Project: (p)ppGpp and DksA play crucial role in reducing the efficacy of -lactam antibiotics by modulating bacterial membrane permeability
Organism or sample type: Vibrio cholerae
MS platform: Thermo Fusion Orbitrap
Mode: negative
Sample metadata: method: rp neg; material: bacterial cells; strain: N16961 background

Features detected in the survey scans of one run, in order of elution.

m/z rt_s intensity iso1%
325.2594 664 2.5e4 -
235.0000 664 6.0e3 -
410.2357 664 5.6e3 -
265.0107 664 5.4e3 -
323.6346 666 1.1e4 -
326.7455 666 1.1e4 -
666.0601 666 8.8e3 -
347.0137 666 6.0e3 -
455.1420 666 6.0e3 -
325.1108 668 2.2e4 -
325.2385 668 1.9e4 -
341.1793 668 9.1e3 -
383.1429 668 6.6e3 -
700.4922 669 2.1e4 40
91.0139 669 1.3e4 -
337.2756 669 9.7e3 -
218.9885 669 9.0e3 -
90.9946 669 8.6e3 -
461.1592 669 8.4e3 -
399.0095 669 6.4e3 -
437.0035 669 5.5e3 -
464.9981 669 5.3e3 -
269.0020 669 4.9e3 -
759.5183 671 3.3e4 44
758.4962 671 2.0e4 41
678.4722 671 1.4e4 -
287.0124 671 6.5e3 -
317.0232 671 6.1e3 -
416.9995 671 5.9e3 -
479.0140 671 5.6e3 -
365.1406 671 5.4e3 -
316.9868 671 4.1e3 -
369.2201 673 3.3e4 -
349.2417 673 2.5e4 -
782.4961 673 1.8e4 45
435.2107 673 1.6e4 -
796.5114 673 9.9e3 -
248.9606 673 8.3e3 -
157.0117 673 7.0e3 -
511.3044 673 6.5e3 -
525.0175 673 5.0e3 -
168.9917 673 4.5e3 -
92.9955 673 4.4e3 -
482.9890 673 4.2e3 -
761.4589 675 1.4e4 38
351.0089 675 1.2e4 -
785.4588 675 9.1e3 -
382.9948 675 8.9e3 -
743.4876 675 8.7e3 -
543.2133 675 7.3e3 -
153.8685 675 7.0e3 -
581.0058 675 6.1e3 -
379.0009 675 6.0e3 -
431.0324 675 5.9e3 -
583.0024 675 5.4e3 -
736.4862 675 5.2e3 -
439.0016 675 5.0e3 -
577.0113 675 4.8e3 -
220.9844 675 4.6e3 -
307.1950 677 2.0e4 -
676.4565 677 1.4e4 -
685.4819 677 1.2e4 -
731.4871 677 1.1e4 -
320.9981 677 1.1e4 -
814.4940 677 9.6e3 -
349.2058 677 9.5e3 -
458.9887 677 8.2e3 -
819.4121 677 7.9e3 -
324.9901 677 6.4e3 -
563.0324 677 6.3e3 -
595.0220 677 5.8e3 -
561.0173 677 5.7e3 -
242.9863 677 5.6e3 -
295.0014 677 5.5e3 -
171.0662 677 5.5e3 -
483.0450 677 5.4e3 -
633.0360 677 5.4e3 -
300.1525 677 5.2e3 -
365.0239 677 5.1e3 -
221.0043 677 4.9e3 -
615.0452 677 4.6e3 -
579.0273 677 4.6e3 -
470.9887 677 4.6e3 -
268.9858 678 1.0e4 -
146.9658 678 9.1e3 -
227.0113 678 8.4e3 -
256.9856 678 8.3e3 -
540.9918 678 7.9e3 -
207.0050 678 7.4e3 -
533.0050 678 6.2e3 -
399.0262 678 5.8e3 -
669.0172 678 5.5e3 -
775.5495 678 5.5e3 -
104.9536 678 5.0e3 -
631.0033 678 4.8e3 -
655.0013 678 4.7e3 -
255.0063 678 4.7e3 -
400.9854 678 4.2e3 -
735.4821 680 1.1e4 -
657.4506 680 9.8e3 -
